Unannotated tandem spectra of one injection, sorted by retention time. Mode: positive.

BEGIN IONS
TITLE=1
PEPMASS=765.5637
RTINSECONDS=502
111.1173 3
112.9992 33
169.0260 100
170.0302 7
184.0739 28
185.0807 2
187.0344 14
297.2800 7
298.2804 3
299.2957 5
409.2716 12
410.2777 4
411.2869 6
END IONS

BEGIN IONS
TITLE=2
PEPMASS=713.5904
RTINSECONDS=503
109.1037 3
118.0894 4
123.1173 5
135.1183 4
165.1603 3
184.0733 100
185.0821 5
186.0811 3
189.0119 3
247.2408 11
248.2459 3
265.2555 16
266.2624 7
338.2288 4
339.2880 10
353.2571 4
361.2728 3
379.2836 13
END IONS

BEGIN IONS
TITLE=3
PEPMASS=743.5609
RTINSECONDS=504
125.0017 5
128.0599 3
138.0565 2
172.9930 3
180.0441 3
184.0730 100
185.0759 15
203.0002 3
293.2460 2
306.2788 12
307.2804 4
308.2992 3
379.2728 3
385.1924 3
460.2889 3
509.5111 2
741.5358 4
743.5606 33
END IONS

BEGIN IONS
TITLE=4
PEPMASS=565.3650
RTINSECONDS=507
104.1088 3
154.9856 4
171.0642 3
173.0213 4
184.0701 4
207.1286 4
211.0487 3
301.1202 6
321.2730 3
435.2389 3
435.3031 11
436.3040 3
439.7278 3
464.2834 3
492.2945 3
547.3663 4
565.3647 100
END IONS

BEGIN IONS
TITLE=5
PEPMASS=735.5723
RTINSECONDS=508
169.0907 3
184.0717 35
185.0742 4
335.1227 2
377.2646 31
378.2699 13
379.2810 100
380.2836 27
381.2908 3
419.2747 2
END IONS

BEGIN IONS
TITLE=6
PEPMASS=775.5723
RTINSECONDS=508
134.1005 3
135.1434 3
184.0724 11
191.1397 2
265.2629 3
338.2746 3
340.2923 3
348.7085 2
365.2765 2
377.2707 9
378.2695 4
379.2851 9
419.2772 100
420.2736 28
421.2696 4
END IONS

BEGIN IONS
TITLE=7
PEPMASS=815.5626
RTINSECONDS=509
54.9081 6
139.1520 2
169.0254 18
184.0395 6
184.0727 100
184.1969 3
185.0771 8
257.8194 2
312.9983 3
409.2743 3
413.2278 2
419.2761 64
420.2789 11
431.2552 5
433.2724 3
455.3140 3
456.3133 3
509.2643 3
END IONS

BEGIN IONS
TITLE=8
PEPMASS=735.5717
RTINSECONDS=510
179.1411 2
184.0737 41
350.3037 6
351.3114 3
377.2659 34
378.2690 9
379.2808 100
380.2845 23
381.2914 4
405.2942 16
406.3018 6
END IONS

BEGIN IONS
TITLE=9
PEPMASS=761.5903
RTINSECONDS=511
146.9821 2
184.0728 100
185.0797 4
186.0791 3
375.2301 2
377.2696 7
378.2677 5
379.2821 13
404.3067 3
405.2317 2
405.2964 55
406.2979 12
431.2522 5
480.3461 5
758.5665 3
END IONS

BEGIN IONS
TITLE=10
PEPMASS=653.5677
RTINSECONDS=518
95.0777 4
138.0531 3
153.0925 5
337.2695 64
338.2737 14
339.1972 3
339.2875 100
340.2888 26
455.2385 3
END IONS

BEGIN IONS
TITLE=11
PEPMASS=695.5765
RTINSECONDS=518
149.0915 6
157.0640 5
181.0555 5
184.0708 16
237.0251 6
285.1945 6
297.0868 5
309.2758 21
337.2805 12
339.2851 79
340.2849 13
377.2698 32
379.2792 100
380.2825 19
END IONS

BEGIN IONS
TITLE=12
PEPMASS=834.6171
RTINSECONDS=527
104.1059 8
119.0876 5
129.0662 4
146.9750 6
184.0737 28
185.0758 8
199.1393 4
258.1071 100
259.1134 6
283.9911 4
341.3033 4
433.9629 4
441.2311 4
480.3436 66
481.3445 20
482.2293 4
771.4968 5
830.5556 5
END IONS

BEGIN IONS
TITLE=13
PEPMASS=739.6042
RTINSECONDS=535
184.0725 40
185.0739 3
306.2798 3
307.2932 2
379.2805 10
380.2831 3
381.2968 100
382.3027 26
383.2994 3
END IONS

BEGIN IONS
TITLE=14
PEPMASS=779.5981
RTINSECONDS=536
184.0737 100
185.0787 3
381.3009 8
382.2989 3
421.2938 56
422.3001 14
END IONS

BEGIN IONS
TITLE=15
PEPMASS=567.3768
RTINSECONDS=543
124.9943 7
154.9633 6
184.0765 15
237.1138 5
282.2862 10
310.2649 6
383.3568 7
409.2304 5
437.3092 10
567.3837 100
END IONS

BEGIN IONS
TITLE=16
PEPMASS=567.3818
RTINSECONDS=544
88.0408 5
98.9865 11
104.1046 5
165.0933 8
184.0750 13
191.1437 5
198.0553 5
209.0342 5
383.3547 15
384.3497 6
424.3786 6
493.2983 5
567.3799 100
END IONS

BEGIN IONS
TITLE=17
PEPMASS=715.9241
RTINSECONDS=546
152.0673 4
163.0342 4
168.0694 4
175.1337 3
184.0053 4
184.0766 100
186.0708 6
203.9902 4
204.0869 15
280.2333 4
306.2807 15
311.2577 3
329.9331 3
342.2095 4
407.1644 3
520.5135 11
521.5042 4
END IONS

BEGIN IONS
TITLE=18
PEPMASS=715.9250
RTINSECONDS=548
115.0688 9
157.1125 6
184.0732 100
186.0370 8
186.0727 20
187.0815 7
204.0612 7
204.0851 17
205.0893 6
206.0998 7
256.1265 5
264.2428 7
282.2764 6
306.2764 7
307.2834 11
520.5065 10
END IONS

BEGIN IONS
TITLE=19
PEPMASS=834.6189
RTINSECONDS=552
86.0967 3
91.0511 4
97.0994 3
104.1079 4
146.9802 3
184.0274 3
184.0733 100
185.0808 13
222.1370 3
258.1097 45
259.1311 4
283.9895 4
285.0057 3
310.2791 3
382.2168 3
480.3611 12
481.3561 8
832.5652 5
END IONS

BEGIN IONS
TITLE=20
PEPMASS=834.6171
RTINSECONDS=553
104.1068 6
132.0955 3
184.0733 100
185.0739 7
186.0113 3
214.1733 4
258.1087 51
259.1228 3
260.1230 3
268.0094 3
283.0219 4
283.9988 4
285.0044 3
305.9722 5
480.3544 25
481.3420 5
830.5888 4
832.5795 4
END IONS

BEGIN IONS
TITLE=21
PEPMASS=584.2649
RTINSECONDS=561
81.0744 4
183.1114 4
205.9467 4
210.0927 6
211.0963 6
213.0962 5
227.1133 6
271.1046 6
286.1335 22
287.1393 7
297.1062 6
297.1284 8
299.1418 100
300.1456 22
341.3558 4
397.3689 8
558.0161 6
584.2695 6
END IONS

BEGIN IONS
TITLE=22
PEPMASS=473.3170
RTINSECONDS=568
107.0833 3
147.1172 5
169.0261 4
173.0346 6
176.0801 3
196.9235 3
249.0650 70
250.0699 14
263.2407 3
305.1274 96
306.1315 17
307.1368 3
361.1913 100
362.1944 15
381.3241 3
417.2513 7
418.2585 3
419.2649 3
END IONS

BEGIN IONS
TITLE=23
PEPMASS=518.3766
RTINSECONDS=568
115.0537 3
161.0153 3
249.0673 6
305.1296 16
306.1350 3
361.1910 100
362.1948 20
414.3054 3
417.2545 27
418.2491 10
473.3197 13
474.3276 3
END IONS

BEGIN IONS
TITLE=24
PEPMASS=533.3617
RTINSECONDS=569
123.0896 3
209.1169 4
249.0672 11
299.2957 3
305.1318 22
306.1341 13
361.1925 100
362.1589 6
362.1985 33
363.2096 4
417.2574 30
473.3249 6
474.3147 4
495.2979 29
496.2961 4
530.4045 3
END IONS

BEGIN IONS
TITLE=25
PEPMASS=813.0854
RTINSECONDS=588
157.1262 10
175.1285 7
184.0712 100
185.0757 5
186.1296 5
233.1821 5
244.1652 7
273.1803 5
291.2378 8
310.2818 6
367.2824 5
371.2480 5
506.3475 6
561.3409 5
627.5547 6
795.5556 5
809.5891 18
810.6134 10
END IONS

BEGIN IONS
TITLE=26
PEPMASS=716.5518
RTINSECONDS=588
94.0645 6
123.0486 5
184.0274 7
184.0717 100
185.0797 9
186.0757 7
209.1372 6
260.1757 8
262.2538 12
280.2614 8
306.2781 16
307.2954 6
308.2856 6
401.7324 6
438.3246 5
577.5113 12
END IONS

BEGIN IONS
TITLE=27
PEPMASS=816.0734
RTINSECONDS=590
184.0717 100
185.0726 10
207.9978 9
309.2381 7
322.0061 6
337.2686 8
379.2701 6
431.2549 7
563.3769 9
627.5416 11
813.6675 13
END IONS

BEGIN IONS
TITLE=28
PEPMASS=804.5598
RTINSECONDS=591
117.0915 5
159.1384 5
175.1449 7
184.0751 100
244.1761 7
273.2078 6
284.0088 6
366.3054 5
439.0472 6
END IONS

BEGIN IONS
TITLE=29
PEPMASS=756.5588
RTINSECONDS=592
146.9848 3
180.8627 3
184.0736 100
184.1511 3
185.0723 4
227.1821 3
265.2789 3
337.2789 4
389.2996 3
756.5637 35
END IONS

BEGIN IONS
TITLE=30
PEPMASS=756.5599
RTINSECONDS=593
142.0206 3
146.9771 3
149.1297 3
178.1693 4
184.0735 100
185.0762 11
324.2939 4
379.1439 4
425.1836 3
550.5045 4
756.5605 53
END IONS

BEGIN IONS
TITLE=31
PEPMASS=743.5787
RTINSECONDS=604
86.0959 4
124.9989 4
184.0306 4
184.0734 100
185.0710 15
306.2841 14
307.2812 9
308.2959 9
575.0029 3
601.5417 6
739.5383 3
740.5652 10
741.5557 7
END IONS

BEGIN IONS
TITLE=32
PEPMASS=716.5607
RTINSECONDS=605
184.0737 42
264.2628 24
265.2425 18
272.2578 31
273.2555 12
282.2722 62
283.2746 15
300.2821 23
306.2780 13
318.2982 23
518.4957 12
536.4957 100
537.4962 36
538.5150 51
539.5025 13
554.5037 26
555.5114 12
556.5261 23
END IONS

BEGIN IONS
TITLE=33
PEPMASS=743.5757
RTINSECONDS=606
95.0875 3
102.0794 3
184.0709 100
184.1334 3
190.8972 6
306.2762 11
339.2785 3
375.3206 3
740.5716 14
741.5762 8
END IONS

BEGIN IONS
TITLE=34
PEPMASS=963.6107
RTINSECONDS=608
145.0516 12
147.0914 6
163.0613 12
184.0642 17
261.2203 12
263.2327 8
337.1905 9
337.2772 51
338.2837 53
339.2512 6
455.2909 6
599.4908 9
617.5120 13
618.5124 27
619.5272 17
684.3771 7
829.4678 9
963.6018 100
END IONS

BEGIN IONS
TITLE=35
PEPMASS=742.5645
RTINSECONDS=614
149.0468 8
165.1917 5
167.0422 7
184.0723 100
185.0824 10
221.0858 9
225.0392 13
239.0780 11
240.0998 6
282.0413 8
299.0577 22
300.0619 5
306.2794 13
344.9680 5
359.0224 8
415.0208 6
461.8222 6
740.5464 7
END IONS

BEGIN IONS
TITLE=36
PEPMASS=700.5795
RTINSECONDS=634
109.1057 4
184.0765 6
252.2421 5
252.2685 11
253.2793 6
264.2700 100
265.2265 4
265.2543 6
265.2791 9
266.2892 4
282.2655 13
283.2867 5
300.0066 4
337.2914 4
355.9218 4
503.5205 5
520.5211 6
521.5212 4
END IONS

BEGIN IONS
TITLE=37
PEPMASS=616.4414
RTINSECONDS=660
122.0199 7
191.1431 5
216.0842 6
310.1198 7
315.0545 19
316.9997 6
317.0540 6
333.0661 100
334.0593 7
335.0689 7
521.2111 25
521.2405 21
522.2271 28
523.2274 11
558.4828 56
559.4753 22
560.4910 9
END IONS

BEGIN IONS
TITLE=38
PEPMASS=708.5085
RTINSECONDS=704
383.1432 3
439.2001 12
495.2653 81
496.2643 25
497.2677 5
551.2195 5
551.3286 100
552.3314 37
553.3372 7
607.3233 10
607.3899 90
608.3903 48
609.3986 12
639.5068 3
640.5100 3
663.4529 55
664.4577 26
665.4526 9
END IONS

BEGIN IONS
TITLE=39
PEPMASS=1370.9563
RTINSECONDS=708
607.3889 7
663.4406 26
664.4554 23
665.4367 6
708.4163 7
708.5089 100
709.4446 9
709.4960 23
709.5268 18
710.5206 16
END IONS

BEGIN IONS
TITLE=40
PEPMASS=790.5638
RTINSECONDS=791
86.0908 5
133.9800 5
146.9816 11
164.0114 5
184.0732 100
216.0608 6
216.9182 5
279.2474 5
361.2749 6
383.2545 5
457.2502 4
603.5260 10
604.5328 8
605.5486 35
606.5432 19
607.5411 7
652.5439 6
731.4863 6
END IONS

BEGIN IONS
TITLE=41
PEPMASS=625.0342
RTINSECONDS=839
393.9723 3
455.9861 3
475.9949 3
477.9867 4
540.0056 14
558.0181 3
622.0283 100
623.0311 26
END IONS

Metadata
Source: Mus musculus
Instrument: maXis
Preparation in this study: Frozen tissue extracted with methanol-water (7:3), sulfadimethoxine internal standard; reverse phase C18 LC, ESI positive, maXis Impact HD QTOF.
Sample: health: healthy; method: C18 reverse phase, ESI positive, maXis Impact HD; material: stomach; background: antibiotic treated (ampicillin, vancomycin, neomycin, metronidazole); treatment: gavage of Tyrosocholic acid; extract: methanol-water (7:3)
Data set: Antibiotic Mice All Tissue
